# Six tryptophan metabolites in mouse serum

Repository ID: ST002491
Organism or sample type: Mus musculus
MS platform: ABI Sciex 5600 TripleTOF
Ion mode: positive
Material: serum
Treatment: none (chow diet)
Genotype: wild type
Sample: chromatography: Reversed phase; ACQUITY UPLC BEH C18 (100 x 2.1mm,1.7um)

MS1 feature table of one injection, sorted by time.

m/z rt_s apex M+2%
311.2354 1031 2.0e4 -
385.1653 1031 1.1e4 58
811.5953 1031 8.2e3 -
305.2454 1031 6.7e3 -
802.5334 1031 5.3e3 -
770.5670 1031 4.4e3 -
779.5370 1031 4.3e3 -
787.6646 1031 4.3e3 -
835.6592 1031 4.2e3 -
383.7902 1031 4.1e3 -
791.5581 1031 3.9e3 -
731.6013 1031 3.8e3 -
746.5636 1031 3.6e3 -
730.5334 1031 3.2e3 -
383.3666 1031 3.1e3 -
805.6145 1031 3.0e3 -
293.2255 1031 3.0e3 -
732.6033 1031 2.9e3 -
867.6412 1031 2.8e3 -
852.5451 1031 2.5e3 -
750.5386 1031 2.4e3 -
393.6052 1031 2.3e3 -
744.5500 1033 7.8e3 -
790.6177 1033 7.3e3 -
794.5647 1033 3.6e3 -
675.6721 1033 3.2e3 -
842.5696 1033 2.4e3 -
754.5335 1036 3.7e3 -
870.5420 1036 2.9e3 -
255.2308 1039 3.0e4 3
237.2202 1039 2.0e4 -
352.1762 1039 6.3e3 -
219.2095 1039 3.8e3 -
311.1492 1039 2.5e3 -
354.1727 1041 2.6e3 -
580.4298 1044 4.8e3 -
381.2979 1049 2.2e3 -
306.2496 1059 8.9e4 -
313.2724 1059 1.1e4 -
331.2825 1059 1.0e4 -
305.2460 1062 2.4e5 -
287.2351 1062 2.3e4 -
361.1665 1062 1.3e4 37
701.5542 1062 7.6e3 -
731.6032 1062 3.9e3 -
269.2251 1062 3.5e3 -
814.5658 1062 3.4e3 -
835.6604 1062 3.3e3 -
221.1526 1062 2.9e3 -
788.5465 1062 2.7e3 -
723.5351 1062 2.7e3 -
357.8444 1062 2.5e3 -
235.1679 1062 2.3e3 -
663.4495 1065 2.6e3 -
765.5276 1065 2.6e3 -
764.5548 1065 2.6e3 -
342.2774 1065 2.6e3 -
840.2735 1065 2.5e3 -
705.4751 1072 2.3e3 -
637.3030 1080 2.6e3 -
370.3530 1083 1.2e5 -
766.5327 1083 4.0e3 -
606.4447 1083 3.7e3 -
796.5769 1083 3.2e3 -
840.5687 1083 3.0e3 -
826.5305 1083 2.8e3 -
614.3966 1083 2.4e3 -
806.5657 1085 4.7e5 -
369.3501 1085 2.5e5 -
784.5813 1085 2.1e5 10
758.5660 1085 1.9e5 -
281.2463 1085 1.5e5 2
828.5467 1085 1.1e5 -
263.2354 1085 7.8e4 -
780.5478 1085 6.6e4 -
788.6124 1085 6.3e4 12
832.5798 1085 4.8e4 18
756.5499 1085 4.7e4 -
813.6794 1085 4.5e4 14
804.5478 1085 2.7e4 -
854.5621 1085 1.5e4 25
337.1660 1085 1.5e4 40
778.5324 1085 1.5e4 -
768.5847 1085 1.4e4 -
792.5828 1085 1.1e4 31
790.5606 1085 1.1e4 -
245.2244 1085 9.8e3 -
835.6612 1085 8.3e3 30
818.5860 1085 8.1e3 -
561.4846 1085 5.5e3 -
731.6019 1085 5.2e3 -
543.4755 1085 4.7e3 -
732.5489 1085 4.1e3 -
774.5580 1085 3.7e3 33
211.1685 1085 3.7e3 -
802.5323 1085 3.6e3 -
770.5695 1085 3.6e3 -
225.1832 1085 3.5e3 -
842.5631 1085 3.4e3 -
848.5580 1085 2.5e3 -
